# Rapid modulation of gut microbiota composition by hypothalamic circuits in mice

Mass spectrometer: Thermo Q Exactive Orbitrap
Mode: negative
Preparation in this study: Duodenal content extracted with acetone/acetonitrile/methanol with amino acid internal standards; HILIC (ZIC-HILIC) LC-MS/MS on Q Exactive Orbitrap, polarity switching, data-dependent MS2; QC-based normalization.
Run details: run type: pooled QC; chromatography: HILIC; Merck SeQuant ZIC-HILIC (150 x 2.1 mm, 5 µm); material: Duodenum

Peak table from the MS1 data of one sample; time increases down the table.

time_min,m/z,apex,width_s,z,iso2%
17.31,168.982,3.1e4,23,-,-
17.31,222.924,2.7e4,29,-,-
17.37,236.953,1.0e5,145,-,-
17.37,160.898,3.6e4,32,-,-
17.37,182.923,2.5e4,132,-,-
17.37,160.963,2.2e4,32,-,-
17.42,91.028,4.0e5,51,-,-
17.42,248.922,8.3e4,81,-,-
17.42,277.012,4.7e4,23,-,-
17.42,666.163,3.1e4,32,-,-
17.47,159.973,1.5e5,222,-,-
17.47,181.939,7.5e4,193,-,-
17.47,146.973,4.7e4,58,-,-
17.47,140.037,3.4e4,19,-,-
17.47,780.221,3.4e4,45,-,-
17.47,204.925,2.8e4,42,-,-
17.53,113.026,5.1e4,103,-,-
17.53,172.942,3.5e4,199,-,-
17.53,343.893,3.1e4,36,-,-
17.53,366.985,3.0e4,39,-,-
17.53,143.036,2.6e4,32,-,-
17.58,138.861,4.7e4,23,-,-
17.58,194.083,3.2e4,32,-,-
17.58,192.034,3.1e4,16,-,-
17.64,282.121,9.9e4,13,-,-
17.69,75.009,4.3e5,109,-,-
17.69,268.105,1.3e5,19,-,-
17.69,241.094,1.2e5,22,-,-
17.69,303.233,3.3e4,36,-,-
17.69,306.076,2.5e4,29,-,-
17.74,68.996,4.7e5,16,-,-
17.74,90.981,3.0e5,16,-,-
17.74,211.084,1.1e5,26,-,-
17.74,182.998,1.1e5,116,-,-
17.74,91.023,9.7e4,29,-,-
17.74,232.945,2.7e4,35,-,-
17.74,165.042,2.6e4,45,-,-
17.90,91.028,3.3e5,23,-,-
17.96,185.013,4.4e4,67,-,-
18.01,176.844,3.6e4,106,-,-
18.01,157.972,2.4e4,45,-,-
18.07,68.996,4.8e5,26,-,-
18.07,279.233,3.6e4,29,-,-
18.07,342.142,3.6e4,13,-,-
18.12,274.152,1.9e5,16,-,-
18.12,144.925,5.4e4,74,-,-
18.12,134.001,4.1e4,87,-,-
18.12,260.916,2.6e4,45,-,-
18.17,90.993,1.2e5,13,-,-
18.17,90.990,8.6e4,32,-,-
18.17,130.994,3.5e4,93,-,-
18.17,177.953,2.3e4,29,-,-
18.23,82.947,7.3e4,87,-,-
18.23,394.891,3.6e4,51,-,-
18.28,90.981,4.1e5,77,-,-
18.28,216.136,1.7e5,13,-,-
18.33,68.996,4.0e5,22,-,-
18.33,99.009,4.0e4,35,-,-
18.33,175.982,2.6e4,19,-,-
18.44,309.141,6.8e4,13,-,-
18.44,159.966,3.9e4,167,-,-
18.44,61.990,2.9e4,26,-,-
18.49,246.146,4.0e5,16,-,-
18.49,229.006,8.1e4,87,-,-
18.49,306.076,2.8e4,32,-,-
18.49,220.962,2.4e4,22,-,-
18.55,90.988,7.6e4,51,-,-
18.55,202.120,6.4e4,16,-,-
18.55,300.901,3.0e4,35,-,-
18.55,262.990,2.7e4,19,-,-
18.55,173.966,2.6e4,58,-,-
18.66,260.136,1.7e5,13,-,-
18.66,229.006,7.1e4,45,-,-
18.66,210.970,4.7e4,248,-,-
18.66,182.898,4.7e4,186,-,-
18.66,303.233,3.4e4,35,-,-
18.66,243.010,3.0e4,26,-,-
18.66,165.043,2.9e4,48,-,-
18.66,140.982,2.7e4,26,-,-
18.66,179.057,2.5e4,32,-,-
18.71,238.932,4.6e4,148,-,-
18.71,127.941,3.7e4,64,-,-
18.71,129.938,3.6e4,26,-,-
18.76,132.869,6.2e5,154,-,-
18.76,215.881,3.6e4,16,-,-
18.76,113.056,3.2e4,29,-,-
18.76,162.895,3.2e4,51,-,-
18.76,140.037,2.9e4,35,-,-
18.82,91.027,4.4e5,26,-,-
18.82,130.088,1.5e5,16,-,-
18.82,279.233,3.9e4,61,-,-
18.87,192.034,3.3e4,80,-,-
18.92,90.980,4.1e5,19,-,-
18.92,224.921,2.9e4,48,-,-
18.92,140.013,2.7e4,22,-,-
18.97,232.130,1.4e5,13,-,-
18.97,159.067,3.2e4,42,-,-
18.97,260.916,3.1e4,48,-,-
19.03,82.947,9.1e4,64,-,-
19.03,264.934,4.0e4,125,-,-
19.03,177.953,3.1e4,26,-,-
19.08,157.972,3.8e4,51,-,-
19.08,163.874,3.7e4,58,-,-
19.08,149.048,3.6e4,13,-,-
19.08,292.896,3.2e4,19,-,-
19.08,226.909,2.2e4,32,-,-
19.08,62.001,2.0e4,19,-,-
19.14,182.997,9.2e4,155,-,-
19.14,161.047,8.7e4,61,-,-
19.14,235.926,4.1e4,45,-,-
19.14,175.982,4.0e4,74,-,-
19.14,132.956,3.6e4,26,-,-
19.14,206.922,2.3e4,16,-,-
19.19,116.908,5.7e4,241,-,-
19.19,146.984,5.6e4,193,-,-
19.19,196.947,3.5e4,77,-,-
19.19,316.875,3.3e4,80,-,-
19.19,136.053,2.8e4,29,-,-
19.19,186.865,2.3e4,16,-,-
19.24,91.028,3.8e5,23,-,-
19.24,90.982,2.6e5,19,-,-
19.24,142.997,4.8e4,235,-,-
19.24,68.014,3.3e4,103,-,-
19.24,256.937,2.9e4,42,-,-
19.29,197.853,1.8e5,19,-,-
19.29,199.850,5.9e4,29,-,-
19.29,137.037,3.9e4,116,-,-
19.29,175.003,3.9e4,48,-,-
19.29,209.920,3.1e4,61,-,-
19.35,170.834,2.8e5,19,-,-
19.35,168.837,2.1e5,23,-,-
19.35,195.856,1.2e5,19,-,-
19.35,174.830,7.1e4,16,-,-
19.35,254.015,3.3e4,93,-,-
19.40,172.831,1.4e5,23,-,-
19.40,209.949,3.9e4,61,-,-
19.51,90.981,4.2e5,42,-,-
19.51,187.935,3.1e4,39,-,-
19.51,135.922,2.8e4,51,-,-
19.56,196.921,3.3e4,39,-,-
19.56,316.921,3.1e4,48,-,-
19.62,222.984,2.6e4,48,-,-
19.67,186.898,1.5e5,74,-,-
19.67,114.021,4.3e4,45,-,-
19.67,196.948,3.0e4,26,-,-
19.67,126.021,2.9e4,16,-,-
19.73,75.009,4.8e5,155,-,-
19.73,68.996,4.6e5,45,-,-
19.73,191.856,4.3e5,112,-,-
19.73,159.880,3.9e5,93,-,-
19.73,122.896,1.1e5,87,-,-
19.73,245.895,7.7e4,39,-,-
19.73,160.963,4.5e4,96,-,-
19.73,154.929,4.4e4,26,-,-
19.73,160.898,3.6e4,22,-,-
19.73,346.056,3.5e4,67,-,-
19.73,226.909,3.1e4,67,-,-
19.78,122.026,1.3e5,666,-,-
19.78,257.819,3.6e4,80,-,-
19.78,191.863,2.8e4,29,-,-
19.83,158.848,1.5e5,90,-,-
19.83,141.869,1.5e5,87,-,-
19.83,168.888,9.2e4,80,-,-
19.83,239.904,5.4e4,71,-,-
19.83,129.032,4.5e4,277,-,-
19.83,177.041,3.3e4,35,-,-
19.89,132.869,6.7e5,361,-,-
19.89,241.899,4.9e5,90,-,-
19.89,243.899,1.4e5,61,-,-
19.89,212.885,1.3e5,93,-,-
19.89,166.834,9.4e4,64,-,-
19.89,92.929,5.7e4,83,-,-
19.89,127.941,4.1e4,35,-,-
19.89,213.917,2.6e4,52,-,-
19.94,68.996,4.2e5,26,-,-
19.94,185.866,3.1e5,96,-,-
19.94,180.974,2.4e5,231,-,-
19.94,231.944,1.1e5,71,-,-
19.94,182.998,9.9e4,148,-,-
19.94,204.925,6.0e4,87,-,-
19.94,188.896,5.2e4,71,-,-
19.94,163.874,4.5e4,42,-,-
19.94,232.932,4.1e4,52,-,-
19.94,279.233,4.0e4,45,-,-
19.94,265.877,4.0e4,74,-,-
19.94,143.072,4.0e4,55,-,-
19.94,170.885,2.5e4,29,-,-
19.99,229.006,6.9e4,42,-,-
19.99,181.948,6.6e4,51,-,-
19.99,170.945,5.6e4,244,-,-
19.99,316.948,4.5e4,183,-,-
19.99,255.822,3.5e4,29,-,-
20.05,161.877,2.3e5,106,-,-
20.05,182.979,7.3e4,22,-,-
20.10,90.982,4.0e5,51,-,-
20.10,138.861,4.1e4,183,-,-
20.10,292.896,3.9e4,42,-,-
20.10,136.053,3.7e4,35,-,-
20.10,183.849,2.5e4,26,-,-
20.15,90.983,1.4e5,16,-,-
